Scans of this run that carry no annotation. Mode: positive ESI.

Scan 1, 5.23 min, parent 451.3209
{"ms2": [[433.3090, 2251], [405.3153, 9999], [227.1800, 2583], [225.1637, 2269], [217.1590, 3735], [215.1793, 9721], [213.1637, 4270], [203.1433, 2832], [201.1636, 5082], [199.1481, 4357], [191.1434, 3264], [189.1639, 3444], [189.1277, 2824], [187.1481, 6967], [185.1326, 6152], [175.1482, 3996], [173.1328, 4419], [171.1169, 3786], [161.1324, 4865], [159.1171, 4848], [157.1011, 2651], [149.1326, 2522], [147.1169, 7079], [145.1010, 5034], [135.1168, 4043], [133.1011, 7153], [123.1167, 2917], [121.1013, 6528], [119.0857, 6728], [109.1013, 5219], [107.0858, 7446], [105.0701, 3481], [95.0859, 7045], [93.0703, 2722], [81.0703, 3515], [69.0704, 2286]]}

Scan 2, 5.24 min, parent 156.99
{"ms2": [[148.0186, 110], [142.0780, 139], [133.9747, 1677], [130.0081, 137], [126.9553, 147], [125.0027, 5605], [116.9728, 202], [116.9609, 122], [115.9644, 9999], [113.9641, 124], [110.0717, 168], [106.9923, 5136], [102.0917, 160], [97.0080, 1726], [92.9486, 928], [78.9976, 1059], [74.9381, 3127], [72.9379, 118]]}

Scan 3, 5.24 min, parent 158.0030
{"ms2": [[158.0027, 226], [153.9558, 145], [148.0186, 176], [146.9613, 325], [142.0780, 135], [135.9701, 328], [135.9453, 568], [133.9747, 616], [130.0080, 256], [128.9509, 1069], [125.9610, 124], [125.0027, 9999], [117.9597, 2025], [116.9681, 150], [116.9617, 145], [115.9643, 3801], [114.9718, 112], [107.9508, 172], [106.9923, 9657], [102.0917, 530], [97.0080, 3047], [95.0495, 120], [94.9438, 220], [92.9485, 361], [90.9482, 193], [88.9689, 149], [78.9976, 1881], [76.9335, 656], [75.9357, 109], [74.9381, 1438], [72.9377, 150], [63.0027, 196], [60.9869, 132], [57.0707, 112], [55.9351, 861]]}

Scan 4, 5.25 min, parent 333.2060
{"ms2": [[287.2007, 1559], [269.1895, 1780], [241.1943, 3423], [231.1024, 2193], [203.1073, 2829], [199.1481, 948], [199.1123, 873], [191.1064, 4968], [188.1557, 9999], [187.1483, 3210], [185.1324, 2441], [185.0964, 1516], [177.0911, 1889], [175.1119, 951], [173.1322, 6225], [173.0961, 9110], [171.1168, 2839], [161.1329, 1688], [161.0957, 840], [159.1171, 3393], [157.1015, 2168], [147.1169, 2121], [145.1011, 7197], [135.1170, 2378], [133.1014, 2267], [131.0854, 1710], [123.1168, 896], [121.1017, 1025], [119.0857, 2193], [109.1014, 1042], [107.0860, 1639], [105.0701, 2324], [97.1013, 1014], [95.0861, 3049], [81.0702, 944], [69.0706, 1019]]}

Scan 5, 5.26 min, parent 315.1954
{"ms2": [[315.1952, 3176], [269.1897, 1772], [255.1366, 1576], [245.1170, 1126], [241.1946, 849], [232.1052, 682], [231.1016, 7919], [220.1052, 832], [219.1015, 9999], [205.0851, 693], [203.1066, 2303], [201.0903, 854], [191.1065, 5327], [185.0956, 1299], [177.0903, 1795], [175.1119, 964], [173.1323, 737], [173.0959, 4265], [161.0956, 649], [159.1163, 1108], [147.1168, 1013], [145.1008, 2068], [133.1008, 760], [131.0856, 909], [121.1012, 630], [109.1013, 935], [107.0857, 703], [106.0863, 1689], [105.0701, 879], [97.1013, 1732], [95.0858, 702], [93.0704, 633], [88.0761, 1238], [83.0860, 1170], [69.0703, 1150], [55.0548, 871]]}

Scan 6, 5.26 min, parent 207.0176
{"ms2": [[186.0800, 106], [184.9691, 2270], [184.0015, 323], [174.9848, 373], [149.0963, 140], [147.1169, 343], [142.9758, 122], [135.1171, 115], [133.9747, 2008], [119.0856, 124], [116.9722, 340], [115.9642, 9999], [105.0701, 103], [95.0861, 103], [84.9604, 137], [65.8830, 158], [56.9655, 140]]}

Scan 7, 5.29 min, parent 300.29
{"ms2": [[300.2896, 9999], [283.2055, 2359], [282.2782, 3144], [273.2199, 1827], [255.2101, 2712], [252.2687, 1711], [199.1478, 1780], [185.1326, 1855], [171.1171, 2059], [163.0753, 1330], [161.0965, 1305], [159.1169, 2910], [157.1013, 1597], [147.1169, 1858], [147.0806, 2008], [145.1009, 2292], [135.1167, 4201], [133.1014, 3315], [131.0853, 1398], [123.1168, 2438], [121.1013, 3103], [121.0648, 2303], [119.0857, 2446], [109.1014, 2954], [107.0858, 2981], [104.0709, 6196], [95.0859, 4257], [93.0701, 1839], [83.0860, 1560], [81.0704, 3105], [71.0860, 1517], [69.0704, 2417], [58.0658, 3388], [57.0706, 2776], [56.0502, 1429], [55.0550, 1822]]}

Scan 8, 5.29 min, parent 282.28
{"ms2": [[282.2788, 9999], [265.1943, 1180], [264.2683, 4248], [252.2677, 3425], [231.8994, 1101], [213.1276, 1125], [209.1321, 1161], [199.1118, 1474], [187.1118, 1160], [161.0962, 1330], [147.1167, 1150], [147.0804, 2981], [145.1010, 1495], [145.0648, 1120], [135.1169, 1719], [133.1011, 2099], [123.1170, 2464], [121.1015, 2137], [119.0856, 1269], [109.1015, 2499], [107.0858, 2951], [97.1015, 2457], [95.0860, 4074], [93.0705, 2951], [83.0861, 4253], [81.0704, 3195], [79.0547, 1915], [71.0860, 1532], [69.0705, 4235], [67.0549, 3501], [64.0943, 1255], [64.0905, 2191], [60.0450, 1230], [57.0705, 2383], [56.0502, 3523], [55.0550, 2405]]}

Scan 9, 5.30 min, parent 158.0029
{"ms2": [[158.0030, 212], [153.9555, 143], [148.0186, 238], [146.9611, 272], [142.0780, 130], [135.9701, 352], [135.9454, 534], [133.9747, 606], [131.0855, 108], [130.0082, 238], [128.9509, 1034], [125.9610, 106], [125.0027, 9999], [117.9597, 2148], [116.9679, 122], [116.9603, 145], [115.9643, 4067], [107.9505, 152], [106.9923, 9311], [102.0917, 511], [97.0080, 3176], [95.0499, 122], [94.9438, 241], [92.9485, 503], [90.9481, 156], [88.9689, 147], [78.9976, 1846], [76.9335, 716], [74.9381, 1482], [72.9378, 118], [63.0028, 164], [60.9869, 137], [57.0706, 174], [55.9351, 898]]}

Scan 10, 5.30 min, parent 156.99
{"ms2": [[156.9906, 161], [142.0778, 260], [133.9747, 1598], [130.0078, 115], [126.9555, 101], [125.0026, 4790], [116.9731, 169], [115.9643, 9999], [113.9640, 100], [110.0717, 208], [106.9923, 4555], [102.0915, 112], [97.0080, 1393], [92.9485, 964], [78.9975, 841], [74.9381, 3044], [72.9377, 127]]}

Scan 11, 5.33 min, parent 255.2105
{"ms2": [[255.2106, 9999], [240.1867, 392], [227.1796, 1105], [213.1637, 1470], [212.1554, 471], [200.1522, 467], [199.1482, 5288], [186.1375, 529], [185.1326, 4873], [175.1483, 783], [173.1325, 936], [171.1169, 2986], [161.1326, 1348], [159.1169, 2243], [157.1013, 1797], [147.1169, 2413], [145.1013, 1415], [143.0856, 1032], [135.1170, 782], [133.1013, 1961], [131.0857, 856], [123.1171, 988], [121.1014, 1142], [119.0858, 2158], [109.1016, 1717], [107.0859, 1363], [105.0703, 1367], [97.1014, 376], [95.0860, 1575], [93.0703, 815], [91.0547, 387], [83.0861, 570], [81.0705, 1260], [69.0705, 795], [63.9401, 629], [55.0549, 559]]}

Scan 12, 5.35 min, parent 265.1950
{"ms2": [[265.1947, 9999], [250.1705, 695], [237.1632, 926], [236.1555, 975], [224.1508, 380], [223.1478, 4292], [222.1400, 1191], [221.1312, 327], [210.1365, 513], [209.1323, 3469], [197.1322, 425], [196.1207, 335], [195.1167, 2910], [185.1318, 355], [183.1167, 1167], [181.1010, 1608], [171.1167, 2876], [169.1012, 693], [159.1168, 682], [158.1045, 340], [157.1011, 5449], [145.1012, 1025], [143.0859, 498], [142.0774, 400], [133.1010, 678], [131.0856, 846], [121.1010, 380], [119.0856, 437], [109.1013, 723], [107.0858, 626], [95.0858, 1192], [93.0700, 344], [81.0704, 616], [69.0703, 432], [67.0547, 390], [55.0550, 440]]}

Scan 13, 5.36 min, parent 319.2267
{"ms2": [[301.2168, 2090], [283.2059, 4301], [255.2103, 7114], [255.1752, 3281], [237.1642, 4433], [229.1588, 5380], [227.1789, 3198], [213.1633, 3454], [201.1640, 3418], [199.1482, 4794], [197.1328, 2086], [189.1643, 2369], [187.1477, 4743], [185.1321, 3845], [173.1327, 9999], [171.1172, 5039], [161.1326, 4870], [159.1168, 9325], [157.1013, 5595], [149.0960, 2041], [147.1170, 3105], [145.1011, 6889], [143.0860, 1985], [135.1170, 6308], [133.1012, 3901], [131.0857, 5849], [121.1014, 4965], [119.0859, 5082], [113.0602, 2817], [109.1014, 3491], [107.0859, 4502], [105.0703, 9452], [95.0858, 4345], [93.0704, 3130], [81.0704, 3481], [64.0741, 6205]]}

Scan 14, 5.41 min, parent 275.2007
{"ms2": [[275.2003, 8207], [257.1896, 751], [197.1318, 486], [183.1169, 663], [173.1321, 678], [171.1168, 604], [163.1116, 459], [161.1325, 1417], [159.1166, 1579], [157.1012, 623], [149.0961, 804], [147.1169, 5302], [145.1011, 2483], [135.1169, 1097], [134.1047, 553], [133.1013, 9999], [131.0857, 2307], [121.1013, 1133], [119.0858, 5170], [117.0701, 934], [109.1016, 1220], [109.0650, 493], [107.0859, 1789], [107.0492, 475], [105.0702, 6635], [97.1015, 645], [95.0860, 2197], [93.0703, 1648], [91.0547, 4821], [83.0860, 1333], [81.0704, 3203], [79.0548, 1330], [69.0705, 1442], [67.0549, 2059], [64.0861, 1463], [55.0549, 1667]]}

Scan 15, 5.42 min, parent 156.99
{"ms2": [[156.9904, 138], [142.0779, 131], [133.9747, 1819], [125.0026, 4455], [116.9727, 245], [115.9643, 9999], [113.9638, 108], [110.0717, 143], [106.9922, 4101], [102.0916, 152], [97.0080, 1437], [92.9485, 1072], [78.9975, 755], [74.9381, 3161], [72.9376, 120]]}

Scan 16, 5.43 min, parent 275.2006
{"ms2": [[275.2002, 4882], [185.1325, 784], [173.1324, 945], [161.1325, 2281], [159.1168, 1942], [157.1006, 696], [149.1324, 3088], [149.0958, 864], [148.1202, 1305], [147.1168, 6308], [145.1010, 2324], [143.0854, 685], [135.1168, 7948], [134.1046, 1277], [133.1012, 7157], [131.0855, 2099], [123.1170, 693], [121.1013, 7162], [120.0890, 1028], [119.0857, 6367], [117.0701, 1034], [109.1014, 2214], [109.0650, 652], [107.0858, 7646], [106.0735, 964], [105.0702, 6493], [97.1016, 1047], [95.0859, 4826], [93.0703, 9999], [91.0546, 4582], [83.0860, 2296], [81.0704, 5419], [79.0547, 6786], [69.0705, 3008], [67.0548, 3862], [55.0549, 2737]]}

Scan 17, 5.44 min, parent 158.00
{"ms2": [[158.0028, 217], [153.9552, 134], [148.0186, 191], [146.9613, 252], [142.0777, 101], [135.9700, 403], [135.9455, 474], [133.9747, 732], [131.0856, 135], [130.0081, 229], [129.0700, 103], [128.9509, 928], [125.0027, 9999], [117.9597, 2705], [116.9605, 194], [115.9643, 4636], [107.9505, 141], [106.9923, 9311], [102.0917, 609], [97.0080, 3012], [95.0494, 101], [94.9440, 316], [92.9485, 595], [90.9482, 172], [88.9688, 100], [78.9976, 1592], [76.9335, 855], [74.9381, 1803], [72.9377, 130], [63.0028, 168], [60.9869, 173], [57.0706, 147], [55.9351, 742]]}

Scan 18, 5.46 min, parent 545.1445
{"ms2": [[545.1426, 892], [503.1303, 275], [502.1248, 865], [488.1057, 958], [487.1020, 6293], [485.1246, 200], [473.0810, 202], [472.0793, 796], [471.1075, 4243], [470.0999, 1975], [460.1115, 2074], [459.1072, 9999], [457.0922, 376], [456.0833, 1949], [455.0759, 840], [453.0975, 650], [452.0888, 246], [446.0968, 514], [445.0908, 3188], [444.0831, 1258], [442.1030, 520], [441.0985, 1808], [439.0789, 237], [438.0742, 317], [430.1080, 571], [429.0996, 2435], [428.0874, 1000], [427.0806, 2663], [426.0720, 604], [415.0800, 766], [414.0729, 899], [413.0666, 255], [411.0856, 172], [400.0933, 223], [399.0862, 224], [63.9386, 652]]}

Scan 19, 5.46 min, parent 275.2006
{"ms2": [[275.2004, 8129], [257.1898, 991], [239.1789, 669], [203.1433, 627], [185.1328, 587], [183.1169, 608], [173.1325, 1404], [163.1115, 643], [161.1324, 2289], [159.1167, 2763], [157.1012, 893], [149.0958, 1260], [147.1168, 7450], [145.1014, 2766], [143.0857, 814], [135.1165, 1421], [135.0806, 971], [133.1012, 9999], [131.0857, 2646], [121.1013, 2433], [119.0857, 7348], [117.0699, 1382], [109.1014, 1351], [109.0650, 897], [107.0858, 2929], [105.0702, 8017], [95.0859, 2990], [93.0703, 3032], [91.0546, 5356], [83.0861, 1494], [81.0704, 3786], [79.0548, 2030], [69.0704, 2071], [67.0548, 2651], [57.0341, 774], [55.0549, 1832]]}

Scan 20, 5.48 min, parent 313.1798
{"ms2": [[313.1794, 7021], [285.1844, 2230], [285.1484, 1617], [267.1737, 1894], [267.1377, 5981], [257.1519, 1764], [257.1169, 4924], [255.1739, 1743], [249.1269, 2174], [241.1584, 1463], [239.1798, 1515], [239.1428, 8359], [223.1480, 5356], [221.1322, 8232], [211.1479, 7895], [209.1324, 1933], [197.1325, 1400], [195.1167, 4004], [183.1167, 6699], [181.1007, 2257], [173.1325, 1434], [171.1167, 7646], [169.1010, 3672], [157.1008, 1736], [155.0859, 1523], [145.1013, 1471], [143.0855, 5805], [141.0548, 1723], [131.0854, 1544], [125.0598, 9999], [105.0702, 2885], [97.0650, 4108], [95.0859, 1504], [81.0704, 1412], [64.0053, 1737], [64.0016, 1814]]}

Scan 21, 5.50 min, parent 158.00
{"ms2": [[158.0031, 194], [153.9560, 138], [148.0184, 165], [146.9612, 260], [142.0779, 336], [135.9700, 389], [135.9454, 401], [133.9747, 767], [131.0857, 159], [130.0080, 245], [129.0700, 118], [128.9509, 870], [125.9611, 107], [125.0026, 9999], [117.9597, 2469], [116.9605, 183], [115.9643, 4726], [114.9718, 114], [107.9506, 117], [106.9922, 9130], [102.0917, 578], [97.0080, 3137], [95.0494, 170], [94.9439, 231], [92.9485, 523], [90.9481, 174], [88.9688, 156], [78.9975, 1705], [76.9335, 887], [74.9381, 1716], [72.9376, 155], [63.0027, 207], [60.9868, 149], [57.0706, 163], [55.9351, 769]]}

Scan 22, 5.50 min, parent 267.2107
{"ms2": [[267.2104, 6576], [239.1794, 546], [225.1636, 1627], [224.1554, 575], [211.1479, 2741], [197.1323, 3701], [185.1323, 1265], [183.1167, 3498], [173.1324, 1188], [171.1167, 2954], [169.1010, 1839], [161.1322, 563], [159.1168, 1570], [157.1011, 2186], [155.0854, 802], [147.1166, 613], [145.1011, 1589], [143.0853, 1255], [133.1011, 855], [132.0888, 609], [131.0855, 9999], [123.1169, 2568], [121.1014, 763], [119.0857, 1470], [109.1014, 1197], [107.0858, 820], [105.0701, 571], [98.9845, 2654], [97.1016, 608], [95.0858, 1226], [93.0702, 922], [83.0859, 662], [81.0703, 1239], [69.0705, 1082], [57.0705, 579], [55.0549, 649]]}

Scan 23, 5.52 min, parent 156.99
{"ms2": [[156.9906, 141], [142.0776, 382], [133.9747, 1824], [129.0699, 114], [125.0026, 4050], [116.9730, 195], [115.9643, 9999], [110.0717, 129], [106.9922, 3589], [102.0917, 145], [97.0079, 1285], [92.9485, 967], [78.9975, 698], [74.9381, 3137]]}

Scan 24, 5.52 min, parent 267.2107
{"ms2": [[267.2105, 4013], [241.1952, 1067], [227.1796, 1202], [225.1637, 1494], [213.1637, 2788], [211.1478, 1914], [199.1481, 2678], [197.1325, 2622], [187.1483, 1261], [185.1325, 4697], [183.1168, 2651], [175.1479, 1612], [173.1324, 6679], [171.1168, 3139], [169.1013, 1286], [161.1325, 1918], [159.1168, 4018], [157.1011, 2566], [147.1169, 2522], [145.1012, 4094], [143.0855, 1623], [135.1169, 1446], [133.1012, 2169], [132.0890, 1354], [131.0856, 9999], [123.1170, 3474], [121.1013, 2817], [119.0856, 2766], [109.1015, 2663], [107.0858, 3381], [105.0702, 2272], [95.0859, 2900], [93.0703, 2492], [81.0704, 2695], [69.0705, 2352], [63.9795, 1146]]}

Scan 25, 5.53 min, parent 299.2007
{"ms2": [[299.2000, 919], [281.1900, 2381], [271.2066, 591], [241.1584, 918], [239.1428, 1027], [227.1432, 991], [225.1272, 2353], [215.1431, 1069], [215.1067, 333], [214.1305, 867], [213.1273, 9999], [212.1160, 802], [211.1117, 5820], [201.1273, 2395], [200.1160, 426], [199.1117, 3366], [198.1037, 764], [197.0962, 1389], [188.1157, 387], [187.1117, 4902], [185.0961, 1529], [184.0874, 459], [174.0999, 401], [173.0961, 5620], [171.0802, 767], [161.0961, 774], [159.0805, 823], [147.0803, 1272], [109.1013, 645], [99.0808, 1072], [95.0859, 527], [85.0653, 939], [83.0861, 1131], [69.0706, 459], [57.0705, 355], [55.0549, 784]]}

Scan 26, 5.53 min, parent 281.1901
{"ms2": [[281.1898, 7226], [266.1662, 1031], [253.1577, 1349], [252.1508, 2224], [240.1466, 449], [239.1429, 3322], [238.1349, 805], [237.1274, 1085], [226.1318, 881], [225.1272, 6821], [223.1120, 468], [213.1270, 677], [212.1162, 1118], [211.1116, 9999], [210.1040, 619], [201.1273, 470], [199.1117, 2046], [198.1022, 455], [197.1327, 452], [197.0961, 3083], [187.1117, 3669], [185.0959, 2013], [184.0875, 433], [173.0960, 5151], [171.0803, 1198], [161.0959, 1001], [159.0806, 794], [147.0803, 1734], [109.1014, 4050], [107.0858, 437], [95.0859, 3791], [83.0859, 1062], [81.0703, 826], [69.0705, 1181], [67.0548, 699], [55.0549, 1144]]}

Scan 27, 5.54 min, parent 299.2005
{"ms2": [[299.2004, 772], [282.1935, 1000], [281.1900, 2213], [241.1585, 759], [239.1428, 1221], [227.1430, 790], [226.1310, 732], [225.1273, 2125], [215.1435, 1122], [214.1308, 2910], [213.1274, 9999], [212.1153, 1909], [211.1118, 5678], [202.1307, 621], [201.1277, 1908], [200.1152, 911], [199.1116, 3515], [198.1031, 1097], [197.0962, 1277], [188.1152, 1154], [187.1117, 4587], [185.0960, 1633], [184.0882, 518], [174.0994, 1378], [173.0961, 5751], [171.0804, 797], [161.0961, 712], [159.0806, 887], [147.0805, 1474], [109.1015, 903], [99.0808, 1098], [95.0859, 735], [85.0654, 903], [83.0860, 1190], [69.0705, 496], [55.0550, 1171]]}

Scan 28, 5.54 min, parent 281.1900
{"ms2": [[281.1899, 6132], [266.1665, 1078], [253.1568, 1717], [252.1507, 2040], [240.1464, 1066], [239.1428, 3320], [238.1344, 1125], [237.1272, 1068], [226.1313, 2107], [225.1273, 6718], [213.1274, 836], [212.1155, 2690], [211.1117, 9999], [210.1039, 668], [200.1152, 569], [199.1117, 2107], [198.1001, 896], [197.0961, 3615], [188.1150, 809], [187.1117, 4062], [186.0995, 549], [185.0960, 2198], [183.1167, 537], [174.0993, 925], [173.0961, 5258], [171.0805, 997], [161.0961, 1039], [159.0805, 899], [147.0804, 2086], [109.1015, 4462], [95.0859, 4362], [83.0860, 1178], [81.0704, 627], [69.0705, 1066], [67.0549, 676], [55.0550, 1285]]}

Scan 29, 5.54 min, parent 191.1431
{"ms2": [[191.1432, 361], [174.1359, 710], [173.1326, 9999], [163.0282, 182], [158.1092, 564], [149.1326, 122], [149.0963, 104], [148.0881, 123], [147.1168, 377], [146.1048, 121], [145.1013, 2314], [144.0935, 249], [143.0854, 142], [135.1169, 175], [133.1012, 255], [132.0894, 212], [131.0857, 4370], [129.0699, 115], [121.1015, 255], [119.0858, 799], [119.0016, 103], [117.0702, 612], [107.0860, 410], [105.9635, 259], [105.0703, 1448], [95.0860, 366], [93.0703, 876], [91.0545, 320], [81.0704, 841], [79.0549, 218], [69.0707, 142], [67.0548, 210], [55.0549, 234]]}

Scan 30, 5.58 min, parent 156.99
{"ms2": [[156.9904, 163], [142.0778, 214], [133.9747, 1860], [129.0699, 105], [125.0027, 3554], [116.9732, 167], [115.9643, 9999], [110.0717, 137], [106.9923, 3149], [102.0918, 119], [97.0080, 1084], [92.9485, 987], [78.9976, 617], [74.9381, 3095], [72.9377, 103], [64.0376, 110]]}

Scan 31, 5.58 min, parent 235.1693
{"ms2": [[235.1692, 9999], [219.1379, 154], [189.1637, 144], [180.1100, 310], [179.1067, 4465], [175.1485, 63], [133.1014, 132], [123.0444, 219], [121.1013, 123], [119.0857, 121], [109.1014, 58], [107.0858, 58], [95.0859, 139], [81.0704, 65], [66.0236, 121], [57.0706, 3374]]}

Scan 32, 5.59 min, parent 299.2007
{"ms2": [[299.2003, 1411], [281.1891, 2049], [271.2057, 392], [252.1500, 373], [241.1581, 934], [239.1425, 901], [227.1425, 728], [225.1276, 2152], [215.1431, 989], [214.1311, 911], [213.1273, 9999], [211.1117, 4658], [201.1277, 1651], [199.1117, 3418], [198.1026, 801], [197.0963, 1661], [187.1116, 4528], [185.0963, 1244], [173.1321, 367], [173.0961, 4873], [171.0809, 690], [159.0804, 1052], [147.0803, 1168], [145.1012, 1022], [121.1015, 714], [109.1015, 429], [107.0857, 445], [99.0808, 940], [95.0857, 1306], [85.0651, 1234], [83.0859, 1234], [81.0703, 735], [69.0704, 818], [64.0435, 3032], [57.0705, 461], [55.0548, 795]]}

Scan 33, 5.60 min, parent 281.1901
{"ms2": [[281.1898, 7035], [266.1649, 589], [253.1583, 1680], [252.1507, 2109], [239.1434, 2749], [237.1264, 618], [225.1272, 6816], [212.1163, 756], [211.1117, 9999], [199.1115, 2104], [197.0963, 3274], [187.1117, 4560], [185.0962, 2157], [173.0958, 5356], [171.0801, 756], [161.0959, 1456], [159.0803, 781], [147.1170, 689], [147.0805, 2138], [145.1012, 496], [133.1011, 576], [123.1171, 553], [119.0860, 591], [109.1015, 5878], [107.0856, 745], [97.1016, 1383], [96.0893, 718], [95.0859, 5893], [93.0703, 1272], [83.0858, 2588], [82.0737, 715], [81.0704, 3901], [69.0705, 3088], [67.0549, 3064], [57.0706, 2450], [55.0549, 1844]]}

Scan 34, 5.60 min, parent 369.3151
{"ms2": [[369.3147, 1396], [351.3045, 1483], [255.2115, 1348], [229.1946, 2683], [215.1801, 2424], [203.1796, 1564], [201.1637, 1263], [191.1790, 1837], [189.1634, 2966], [187.1483, 1470], [177.1633, 546], [175.1478, 2303], [173.1323, 2052], [163.1481, 3169], [161.1322, 5371], [159.1167, 2044], [149.1324, 3083], [147.1167, 9999], [145.1011, 2129], [137.1324, 1241], [135.1167, 5595], [133.1011, 3811], [131.0853, 566], [123.1170, 2507], [121.1013, 4995], [119.0856, 3134], [109.1015, 3139], [107.0857, 4621], [105.0702, 3076], [95.0858, 5532], [93.0703, 3745], [91.0549, 1843], [81.0703, 4494], [79.0548, 609], [69.0704, 1255], [67.0548, 1383]]}

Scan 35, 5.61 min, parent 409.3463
{"ms2": [[409.3460, 1162], [255.2103, 1146], [227.1800, 1102], [215.1790, 1618], [213.1636, 1393], [205.1581, 2129], [203.1793, 4128], [201.1631, 2136], [199.1483, 1241], [191.1793, 1315], [189.1634, 3928], [187.1479, 4296], [177.1636, 4004], [175.1480, 4130], [173.1324, 1675], [163.1480, 3161], [161.1322, 2986], [159.1168, 2707], [149.1324, 5517], [147.1168, 4328], [145.1010, 2778], [137.1328, 1562], [135.1168, 4353], [133.1012, 4619], [131.0855, 1197], [123.1168, 3247], [121.1013, 5805], [119.0855, 3952], [109.1014, 5707], [107.0858, 6591], [105.0703, 2895], [95.0859, 9999], [93.0701, 3281], [81.0704, 4182], [69.0706, 1859], [67.0547, 1209]]}

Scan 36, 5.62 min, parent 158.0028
{"ms2": [[158.0027, 257], [153.9556, 149], [148.0180, 253], [146.9612, 293], [142.0774, 186], [135.9699, 446], [135.9455, 431], [133.9746, 1048], [131.0853, 110], [130.0077, 240], [128.9507, 965], [125.0025, 9999], [117.9596, 3176], [116.9677, 153], [116.9603, 260], [115.9642, 5966], [107.9508, 129], [106.9922, 9545], [102.0916, 677], [97.0079, 3300], [95.0494, 165], [94.9439, 341], [92.9484, 716], [90.9482, 182], [88.9688, 112], [78.9975, 1755], [76.9334, 1066], [75.9358, 136], [74.9380, 2113], [72.9377, 126], [64.0702, 136], [64.0664, 144], [63.0027, 148], [60.9868, 135], [57.0705, 149], [55.9350, 720]]}

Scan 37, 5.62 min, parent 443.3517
{"ms2": [[205.1583, 2629], [203.1793, 2186], [201.1634, 2968], [199.1478, 2149], [191.1792, 1626], [189.1637, 4824], [187.1477, 5317], [185.1325, 2027], [177.1638, 4968], [177.1273, 1710], [175.1479, 3894], [173.1323, 4057], [163.1480, 4228], [161.1322, 5346], [159.1168, 3969], [149.1322, 3435], [147.1166, 5351], [145.1010, 3618], [137.1324, 3249], [135.1168, 4968], [133.1011, 5580], [131.0855, 1893], [127.1117, 2095], [123.1168, 3496], [121.1012, 7592], [119.0856, 5082], [109.1013, 7675], [107.0857, 7060], [105.0701, 3205], [99.0807, 1875], [95.0858, 9999], [93.0703, 3601], [83.0860, 1950], [81.0703, 6069], [69.0705, 2361], [64.0407, 2549]]}

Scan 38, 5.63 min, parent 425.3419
{"ms2": [[217.1950, 1670], [215.1792, 1639], [203.1791, 4074], [201.1640, 2785], [199.1479, 2306], [191.1792, 2127], [189.1638, 4824], [187.1480, 2619], [185.1320, 1488], [177.1636, 2376], [175.1483, 2593], [173.1324, 3181], [171.1163, 1351], [163.1482, 2617], [161.1324, 3901], [159.1166, 2527], [149.1325, 2335], [147.1168, 3982], [145.1011, 2466], [137.1324, 2145], [135.1168, 5292], [133.1012, 4314], [131.0857, 1265], [123.1169, 4626], [121.1014, 7724], [119.0857, 3798], [109.1014, 9042], [107.0858, 5810], [105.0701, 2210], [97.1015, 1196], [95.0859, 9999], [93.0702, 2392], [83.0860, 1955], [81.0704, 5248], [69.0705, 2075], [64.0737, 2326]]}

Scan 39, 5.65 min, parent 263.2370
{"ms2": [[263.2365, 2265], [245.2260, 1850], [175.1481, 1205], [165.1638, 707], [163.1481, 1173], [161.1327, 1603], [151.1479, 973], [149.1329, 1449], [147.1168, 1374], [137.1323, 977], [135.1167, 1575], [133.1012, 1846], [123.1170, 2556], [121.1013, 2549], [119.0855, 1815], [111.0807, 581], [109.1014, 6259], [107.0859, 1747], [105.0702, 1075], [99.0809, 761], [97.1016, 1070], [97.0653, 976], [95.0859, 9999], [93.0703, 2197], [91.0546, 909], [85.1017, 737], [85.0652, 774], [83.0861, 1832], [81.0704, 9281], [79.0547, 1496], [71.0862, 1053], [69.0705, 1626], [67.0549, 6327], [64.0739, 2274], [57.0706, 1750], [55.0550, 1088]]}

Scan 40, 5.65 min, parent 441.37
{"ms2": [[217.1948, 1988], [215.1796, 2326], [205.1588, 3076], [204.1832, 1369], [203.1794, 3476], [201.1642, 3947], [199.1484, 1799], [191.1798, 2534], [189.1638, 9999], [187.1482, 3156], [185.1328, 1411], [177.1638, 4570], [175.1481, 6401], [173.1324, 2658], [163.1481, 3798], [161.1326, 4885], [159.1169, 3501], [149.1326, 4577], [147.1167, 5146], [145.1010, 2903], [137.1327, 2090], [135.1169, 5878], [133.1013, 6249], [131.0855, 1554], [123.1170, 4314], [121.1015, 7890], [119.0858, 3567], [109.1014, 7509], [107.0858, 6479], [105.0702, 3115], [95.0859, 9906], [93.0703, 2883], [83.0862, 1983], [81.0704, 5439], [69.0706, 2695], [67.0549, 1302]]}

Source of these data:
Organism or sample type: Euphorbiaceae
Acquired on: Q-Exactive Plus
Preparation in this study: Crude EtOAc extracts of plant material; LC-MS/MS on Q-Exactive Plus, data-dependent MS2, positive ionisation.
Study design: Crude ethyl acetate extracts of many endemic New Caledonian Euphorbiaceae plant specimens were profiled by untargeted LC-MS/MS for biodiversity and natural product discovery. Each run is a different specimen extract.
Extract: ethyl acetate
Setting: New Caledonia
Method: Q-Exactive Plus, ddMS2, positive mode
Material: plant crude extract
Dataset: New Caledonian Euphorbiaceae part2
MassIVE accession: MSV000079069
